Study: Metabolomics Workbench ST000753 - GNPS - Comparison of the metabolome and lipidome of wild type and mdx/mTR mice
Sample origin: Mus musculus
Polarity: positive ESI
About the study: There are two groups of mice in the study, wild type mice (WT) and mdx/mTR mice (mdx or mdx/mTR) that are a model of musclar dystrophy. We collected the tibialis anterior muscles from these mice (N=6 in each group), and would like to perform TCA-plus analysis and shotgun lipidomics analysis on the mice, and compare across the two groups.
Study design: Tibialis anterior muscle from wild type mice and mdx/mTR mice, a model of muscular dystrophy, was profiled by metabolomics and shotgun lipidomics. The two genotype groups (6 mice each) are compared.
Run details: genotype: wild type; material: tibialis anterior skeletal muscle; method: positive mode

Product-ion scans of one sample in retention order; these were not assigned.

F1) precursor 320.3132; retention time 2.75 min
Mass,Abund %
71.0901,6
89.0607,32
107.0700,100
303.1265,9
303.1560,10
303.2916,96
320.3159,49

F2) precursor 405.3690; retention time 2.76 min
Mass,Abund %
59.0623,27
103.0925,2
123.0788,3
300.9618,1
323.2258,4
324.3052,4
341.3330,14
370.3191,2
387.3259,3
405.3672,100

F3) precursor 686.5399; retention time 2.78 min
Mass,Abund %
89.0609,1
133.0853,2
149.0222,3
177.1106,1
184.0716,2
279.1607,3
391.2831,6
669.3289,11
669.5133,11
686.5390,100

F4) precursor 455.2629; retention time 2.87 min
Mass,Abund %
59.0613,4
305.1918,6
321.2103,80
335.2231,4
395.2475,24
414.2730,9
455.2668,100

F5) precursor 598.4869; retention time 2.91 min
Mass,Abund %
59.0624,7
89.0612,2
133.0834,3
177.1119,2
343.3210,2
371.2234,2
539.2555,2
581.4630,28
596.5972,1
598.4896,100

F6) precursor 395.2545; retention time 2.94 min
Mass,Abund %
59.0638,2
195.1266,2
261.0396,2
321.2079,7
335.2263,7
335.2527,2
345.2734,3
377.1263,5
377.3366,5
395.2590,100

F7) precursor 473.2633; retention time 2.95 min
Mass,Abund %
59.0627,18
88.1117,3
301.1364,2
413.2228,2
438.3801,1
438.3926,2
456.3905,3
471.7599,2
473.2625,100

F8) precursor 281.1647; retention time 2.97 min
Mass,Abund %
122.0311,4
123.0326,5
149.0222,65
150.0254,86
151.0273,100
205.0854,6
206.0880,12
207.0902,22
239.1477,4
281.1666,34

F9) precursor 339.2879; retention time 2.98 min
Mass,Abund %
59.0633,17
98.9735,5
158.9989,7
219.0234,8
256.9604,22
279.0532,5
307.2598,7
321.2813,13
322.3052,4
339.2833,100

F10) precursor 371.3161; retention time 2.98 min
Mass,Abund %
59.0623,44
88.1128,34
111.0454,16
129.0544,27
266.9962,28
268.9822,24
353.3135,23
354.3537,18
355.0685,57
371.3181,100

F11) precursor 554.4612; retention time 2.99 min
Mass,Abund %
207.0314,7
223.0628,21
267.0007,15
281.0516,17
355.0696,57
371.0987,100
420.1859,7
537.1465,11
537.4376,27
554.4630,69

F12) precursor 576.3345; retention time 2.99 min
Mass,Abund %
119.0860,22
133.0637,3
263.1266,7
280.1570,3
397.1958,5
411.1778,8
434.1659,7
531.2731,100
559.3170,4
576.3327,98

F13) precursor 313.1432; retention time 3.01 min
Mass,Abund %
65.0402,9
91.0543,75
123.1142,6
149.0232,100
205.0859,39
239.0717,16
253.2504,5
281.2483,14
296.1979,6
313.1476,49

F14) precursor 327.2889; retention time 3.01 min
Mass,Abund %
98.9824,20
152.0603,27
153.0752,23
174.9887,32
226.1507,15
251.0007,27
251.0484,16
253.2572,14
286.1780,16
327.2897,100

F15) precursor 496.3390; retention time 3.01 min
Mass,Abund %
88.1131,1
104.1110,2
184.0731,8
355.3167,24
443.3861,2
461.3988,1
478.3251,12
479.3399,1
479.3998,5
496.3348,100

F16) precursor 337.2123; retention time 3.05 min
Mass,Abund %
59.0628,100
279.0900,4
337.2128,39

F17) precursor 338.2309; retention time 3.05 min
Mass,Abund %
59.0629,100
60.0655,25
60.0835,14
149.0212,10
153.1589,3
205.0761,4
279.1741,4
321.2731,9
321.3159,4
338.2329,15

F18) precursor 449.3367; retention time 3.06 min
Mass,Abund %
59.0620,44
336.2902,3
367.2816,3
389.2574,9
414.3328,4
431.3577,1
449.3407,100

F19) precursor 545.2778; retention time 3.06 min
Mass,Abund %
183.0396,11
229.0008,34
361.1023,5
379.1095,13
435.1669,100
485.1626,6
545.2779,61

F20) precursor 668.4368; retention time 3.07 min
Mass,Abund %
59.0635,7
277.1485,1
509.3593,1
527.3847,2
564.2516,2
605.2044,2
608.4152,4
651.3113,5
651.3973,1
668.4376,100

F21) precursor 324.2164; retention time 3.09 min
Mass,Abund %
59.0580,3
149.0215,37
205.0847,16
279.0922,5
279.1566,27
289.1548,6
289.1853,8
306.2319,5
307.2503,5
324.2200,100

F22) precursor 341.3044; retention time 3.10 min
Mass,Abund %
59.0632,46
229.0374,44
291.2719,36
296.2942,65
299.2648,27
301.1344,23
306.2257,19
309.2558,28
323.2234,100
324.1908,19

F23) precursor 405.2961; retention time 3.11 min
Mass,Abund %
59.0644,2
322.2134,2
323.2256,35
323.2502,1
345.2987,2
364.2394,3
364.2524,5
364.3031,2
388.2772,2
405.2996,100

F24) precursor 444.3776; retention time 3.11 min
Mass,Abund %
59.0642,23
309.2037,19
310.2130,60
323.2461,14
324.2289,56
367.3185,18
384.2380,15
395.3239,30
409.3723,14
444.3774,100

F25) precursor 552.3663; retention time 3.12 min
Mass,Abund %
119.0843,39
184.0725,25
265.1780,5
274.1076,4
415.2460,5
455.1435,4
476.2146,4
476.2450,4
494.2500,12
535.3427,100

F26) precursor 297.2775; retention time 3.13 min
Mass,Abund %
121.0281,5
122.0316,4
149.0225,100
150.0265,100
205.0861,7
206.0883,28
279.1560,3
279.2372,3
279.2676,4
280.1641,48

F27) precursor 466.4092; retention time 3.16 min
Mass,Abund %
239.1494,18
323.2245,34
324.2261,41
405.2238,23
406.2281,60
406.2476,15
413.3235,10
431.2537,25
449.3820,99
466.4137,100

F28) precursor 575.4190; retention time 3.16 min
Mass,Abund %
59.0616,7
149.0221,6
205.0837,7
279.1609,18
280.1601,15
387.3013,16
499.3565,8
517.3623,6
517.3848,3
575.4172,100

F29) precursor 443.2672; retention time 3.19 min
Mass,Abund %
309.2080,56
323.2243,100
324.2285,4
341.2399,4
383.2464,36
443.2674,79

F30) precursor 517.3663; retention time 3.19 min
Mass,Abund %
149.0733,8
261.1180,3
310.2724,21
387.3038,100
499.3549,50

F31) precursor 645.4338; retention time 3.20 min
Mass,Abund %
301.1397,100
367.2827,13
504.3828,6
585.3959,7
645.4395,63

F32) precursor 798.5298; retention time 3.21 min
Mass,Abund %
184.0721,11
391.2872,1
657.4356,1
740.4913,1
762.5039,4
780.5203,24
798.5248,100

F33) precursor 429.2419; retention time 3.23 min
Mass,Abund %
59.0634,4
309.2392,4
328.2286,3
328.3194,3
369.2646,4
379.2965,5
380.3285,4
394.3343,5
411.3274,2
429.2409,100

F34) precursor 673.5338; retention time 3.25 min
Mass,Abund %
329.2422,100
367.2842,18
389.2632,8
613.5065,19
673.5334,95

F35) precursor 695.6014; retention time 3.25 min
Mass,Abund %
59.0625,7
329.2362,4
350.3006,8
351.3077,100
367.2845,5
580.5428,25
637.3701,6
695.5995,38

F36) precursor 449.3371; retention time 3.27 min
Mass,Abund %
59.0624,44
104.9904,1
307.2455,3
367.2868,10
389.2602,10
389.3115,2
432.3442,1
449.3386,100

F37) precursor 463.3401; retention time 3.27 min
Mass,Abund %
80.9476,12
157.0819,21
301.1398,37
307.2504,25
404.1658,19
405.2236,58
422.1817,20
445.2808,35
445.3796,43
463.3450,100

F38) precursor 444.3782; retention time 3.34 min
Mass,Abund %
59.0630,26
185.1190,5
310.2131,3
324.2242,7
363.2850,3
377.3374,3
395.3163,8
409.3691,5
427.3719,12
444.3798,100

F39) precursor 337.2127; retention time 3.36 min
Mass,Abund %
59.0627,100
279.0883,3
337.2137,56

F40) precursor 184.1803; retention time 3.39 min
Mass,Abund %
82.9979,20
84.0815,27
101.0067,32
101.1060,39
124.0239,15
125.1056,7
142.0389,5
143.0157,5
143.0522,9
184.1777,100

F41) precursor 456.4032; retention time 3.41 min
Mass,Abund %
295.1929,8
407.3193,4
407.3378,5
407.3616,5
414.2710,7
415.2738,34
421.3509,6
439.3570,4
439.3864,5
456.4041,100

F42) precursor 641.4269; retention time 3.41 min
Mass,Abund %
59.0635,3
219.1732,86
301.1422,10
363.2538,11
363.2867,7
624.4145,4
641.4265,100

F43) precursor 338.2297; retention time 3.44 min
Mass,Abund %
59.0627,100
60.0643,22
60.0824,21
88.1103,4
149.0162,7
205.0902,5
256.2604,5
280.0974,6

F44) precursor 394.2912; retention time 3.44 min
Mass,Abund %
59.0601,24
84.0792,15
149.0232,53
150.0256,76
151.0280,100
280.1582,15
282.1759,37
376.1357,17
377.2547,34
377.3261,38

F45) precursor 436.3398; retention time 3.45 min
Mass,Abund %
149.0227,23
167.0324,5
261.0400,4
261.1482,3
279.1529,3
285.2786,4
377.1257,13
391.2845,38
419.3639,20
436.3430,100

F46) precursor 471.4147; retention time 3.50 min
Mass,Abund %
59.0631,17
301.1369,6
349.3040,5
411.2752,7
413.2655,100
415.2333,6
422.3373,7
454.2157,9
454.3750,7
471.4171,47

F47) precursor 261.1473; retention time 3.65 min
Mass,Abund %
98.9754,100
140.0012,49
141.0025,16
158.9981,36
160.0016,37
200.0513,19
201.0198,26
201.0567,19
220.0954,20
261.1487,45

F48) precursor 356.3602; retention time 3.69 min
Mass,Abund %
59.0614,34
88.1125,10
253.1495,6
303.3065,6
307.2582,9
315.1389,6
321.3150,6
324.3022,6
339.3189,48
356.3580,100

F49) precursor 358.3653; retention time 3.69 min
Mass,Abund %
228.0896,3
247.0438,3
256.9621,11
298.3032,5
309.2798,4
323.1848,3
341.0943,48
341.2008,3
341.3131,5
358.3655,100

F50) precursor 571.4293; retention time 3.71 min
Mass,Abund %
59.0641,3
133.0887,3
133.0960,3
301.1458,8
413.2686,41
562.8818,7
562.9202,12
562.9438,5
571.4278,100

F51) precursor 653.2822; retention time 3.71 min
Mass,Abund %
329.1016,2
352.9975,2
524.1838,2
524.2142,1
541.1543,7
580.2657,5
597.2197,16
636.3290,22
636.3622,4
653.2772,100

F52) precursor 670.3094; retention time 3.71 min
Mass,Abund %
541.1606,8
597.2168,26
653.2789,100
653.3654,3
670.3101,25

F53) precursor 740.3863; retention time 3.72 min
Mass,Abund %
88.1125,10
184.0707,5
341.2164,1
350.3497,1
359.2248,2
413.2680,4
414.2693,2
522.2652,2
722.4695,2
740.3920,100

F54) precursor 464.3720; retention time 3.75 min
Mass,Abund %
74.0973,34
149.0253,2
181.0244,2
184.0714,1
423.3224,37
432.3640,1
447.1055,2
447.2879,29
447.3426,1
464.3769,100

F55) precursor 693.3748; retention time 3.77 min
Mass,Abund %
59.0638,2
301.1410,6
302.1453,7
303.1467,3
413.2657,10
414.2690,22
415.2697,21
633.2784,1
691.1707,1
693.3848,100

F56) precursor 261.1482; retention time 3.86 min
Mass,Abund %
98.9752,100
99.9804,61
139.9985,46
158.9907,14
159.0045,28
159.0272,21
159.9950,56
160.0389,28
202.1047,31

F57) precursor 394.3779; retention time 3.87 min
Mass,Abund %
59.0625,35
116.1405,18
149.0217,84
150.0239,82
151.0278,100
169.0355,32
282.1636,30
377.2797,24
377.3132,22
394.3823,55

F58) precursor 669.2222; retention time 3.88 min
Mass,Abund %
59.0622,20
279.0876,2
391.2848,3
413.2556,3
606.3164,2
652.3491,7
669.2195,100

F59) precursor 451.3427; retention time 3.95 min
Mass,Abund %
59.0625,28
60.0662,4
60.0833,2
390.3442,2
405.3692,1
419.3481,2
433.3404,3
433.3839,1
434.3909,3
451.3491,100

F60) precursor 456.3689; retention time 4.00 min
Mass,Abund %
315.3158,11
333.3150,32
351.3206,49
361.3048,12
407.3528,19
414.2855,10
415.2701,100
421.4129,10
439.3391,87
439.3726,36
